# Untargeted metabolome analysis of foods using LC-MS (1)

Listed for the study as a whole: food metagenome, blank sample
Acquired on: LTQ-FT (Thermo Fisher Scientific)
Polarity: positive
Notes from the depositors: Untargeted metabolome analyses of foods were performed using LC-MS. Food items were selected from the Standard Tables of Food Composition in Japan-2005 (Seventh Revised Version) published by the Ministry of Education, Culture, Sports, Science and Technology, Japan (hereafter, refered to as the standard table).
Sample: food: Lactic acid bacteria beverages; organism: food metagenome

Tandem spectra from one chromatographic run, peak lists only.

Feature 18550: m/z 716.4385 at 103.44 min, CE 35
strong (>30%): 699.3790
medium (5-30%): 595.3909 649.5043 566.8016 685.2598 633.6245 521.6574 243.1252 539.5629 525.2888

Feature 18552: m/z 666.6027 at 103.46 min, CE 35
strong (>30%): 650.4404 625.2402 593.7205 341.2899 271.2497 389.3453 649.2060 632.4357 631.5389
medium (5-30%): 604.1231

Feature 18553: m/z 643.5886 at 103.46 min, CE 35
strong (>30%): 626.5864 595.1492 627.3304 613.4037
medium (5-30%): 467.5522 608.9896 563.6601 594.2838 523.0787 273.2462

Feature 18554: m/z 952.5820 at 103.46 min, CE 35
strong (>30%): 935.6437 831.3104 934.9548
medium (5-30%): 787.4520 477.3024 327.1198 700.2894 328.9187 845.4390 519.1618

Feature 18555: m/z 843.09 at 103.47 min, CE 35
strong (>30%): 531.6550 798.4676 792.8488
medium (5-30%): 757.3348 495.3032 460.4424 427.2431 578.4026

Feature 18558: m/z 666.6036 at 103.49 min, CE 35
strong (>30%): 618.1872 417.1258 631.1592 635.9012 389.2425 415.7784 625.3685 441.7392 597.6760 580.0300

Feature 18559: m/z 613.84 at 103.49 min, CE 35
strong (>30%): 596.3251 582.2072 479.2279 564.5349 283.0738 357.0284
medium (5-30%): 358.1193 595.4571 491.0591 502.4636

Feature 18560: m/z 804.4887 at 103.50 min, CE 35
strong (>30%): 787.3014
medium (5-30%): 309.0363 373.3981 742.1683 699.1902 773.0438 683.4265 327.2995 655.7633 745.8716

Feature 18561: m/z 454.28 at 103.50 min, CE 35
strong (>30%): 436.2010 423.3913
medium (5-30%): 437.2299 418.4789 189.0203 389.4029 277.1204 365.1397 151.1491 422.3323

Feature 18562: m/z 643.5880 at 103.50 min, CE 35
strong (>30%): 595.4413 473.2556 627.5318 613.8560 591.7381 447.3992 523.3256 570.5934 269.1367 467.5529

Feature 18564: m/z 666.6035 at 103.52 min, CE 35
strong (>30%): 618.3016 649.6730 540.2197
medium (5-30%): 417.3566 622.3773 256.3032 541.2685 636.6094 433.4668 486.3383

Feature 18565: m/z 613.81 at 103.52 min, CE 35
strong (>30%): 596.4478 356.3950 582.4023 479.3162
medium (5-30%): 564.6120 375.2216 563.8439 358.3297 355.2410 595.4384

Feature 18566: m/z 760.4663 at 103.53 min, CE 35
strong (>30%): 743.3521
medium (5-30%): 639.4390 579.4528 656.6465 339.2523
weak (<5%): 373.2431 689.7744 507.0571 551.3828 724.8133

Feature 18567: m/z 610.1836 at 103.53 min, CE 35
strong (>30%): 355.2025
medium (5-30%): 578.2067 591.3256 483.5662 507.3893 554.2647 579.7599 280.9664 543.4666 592.5531

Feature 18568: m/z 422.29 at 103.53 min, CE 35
strong (>30%): 337.1529 391.1617 404.2856 405.0885 357.1786
medium (5-30%): 373.2569 283.1984 281.2662 265.0312 263.1406

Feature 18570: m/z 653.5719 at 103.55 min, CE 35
strong (>30%): 383.3814 622.0821
medium (5-30%): 635.5043 219.0484 570.2054 501.4106 565.1457 609.2900 207.2329 604.6219

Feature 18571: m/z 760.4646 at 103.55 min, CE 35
strong (>30%): 743.2151
medium (5-30%): 639.3851 417.1359
weak (<5%): 725.1584 609.2415 713.6306 550.4968 625.6082 744.0447 339.1541

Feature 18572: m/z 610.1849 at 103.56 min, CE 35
strong (>30%): 355.0723
medium (5-30%): 591.5958 561.4982 267.0709 592.4096 371.0308 578.1443 560.0742
weak (<5%): 542.3138 547.0939

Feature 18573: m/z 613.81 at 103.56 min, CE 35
strong (>30%): 596.3185 358.1118
medium (5-30%): 356.2970 564.3953 585.8272 357.0826 537.4296 524.9488 479.0995 509.9134

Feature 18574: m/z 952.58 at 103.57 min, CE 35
strong (>30%): 935.3027
medium (5-30%): 916.8347 936.1541 829.5175 831.3277 419.2364 699.1230 726.9638 315.1042 871.9830

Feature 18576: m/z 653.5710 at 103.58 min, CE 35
strong (>30%): 523.7150 327.3630 622.4938 635.6961 438.8987 557.7369 320.3979 565.6272 355.2897 563.4059

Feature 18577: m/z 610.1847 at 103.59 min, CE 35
strong (>30%): 355.1610
medium (5-30%): 560.7407 266.9544 591.8445 403.3923 220.9933 281.0784 591.0621 285.1091 371.0591

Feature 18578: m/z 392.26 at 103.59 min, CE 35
strong (>30%): 343.0516 279.0739 361.4461 374.0457 336.3602 148.9873 142.9904 289.2818 325.1208 377.1154

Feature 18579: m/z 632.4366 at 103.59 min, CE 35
strong (>30%): 615.0136
medium (5-30%): 469.5004 583.3322 601.1049 441.1816 597.1052 359.3214 455.2885 587.5766 613.8831

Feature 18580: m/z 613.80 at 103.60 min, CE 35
strong (>30%): 596.3716 564.1703 595.2867
medium (5-30%): 357.0411 577.7495 358.2432 510.4895 567.5884 476.2904 494.5900

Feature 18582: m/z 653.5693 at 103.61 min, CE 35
strong (>30%): 383.4517 635.8735 604.1594 622.4684 505.4896 405.0627 369.2470
medium (5-30%): 597.5287 499.0643 333.3578

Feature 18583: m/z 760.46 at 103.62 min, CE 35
strong (>30%): 743.2274
medium (5-30%): 639.2252 724.8126 712.1117 373.0992 532.2880
weak (<5%): 507.1202 565.7237 699.3382 593.6873

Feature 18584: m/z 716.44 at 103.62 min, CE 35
strong (>30%): 699.3322
medium (5-30%): 595.3643 373.3170 335.3190 698.2117 445.1282 611.3026 670.3344 418.8463 428.3164

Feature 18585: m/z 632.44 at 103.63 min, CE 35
strong (>30%): 615.1425 587.0233
medium (5-30%): 596.4072 597.0436 469.4196 560.8636 441.4329 565.5303 547.6888 494.9230

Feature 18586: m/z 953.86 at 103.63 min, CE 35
strong (>30%): 936.4715 832.2678
medium (5-30%): 937.8122 578.6149 546.9573 696.4753 415.0600 895.8767 886.3474 771.9283
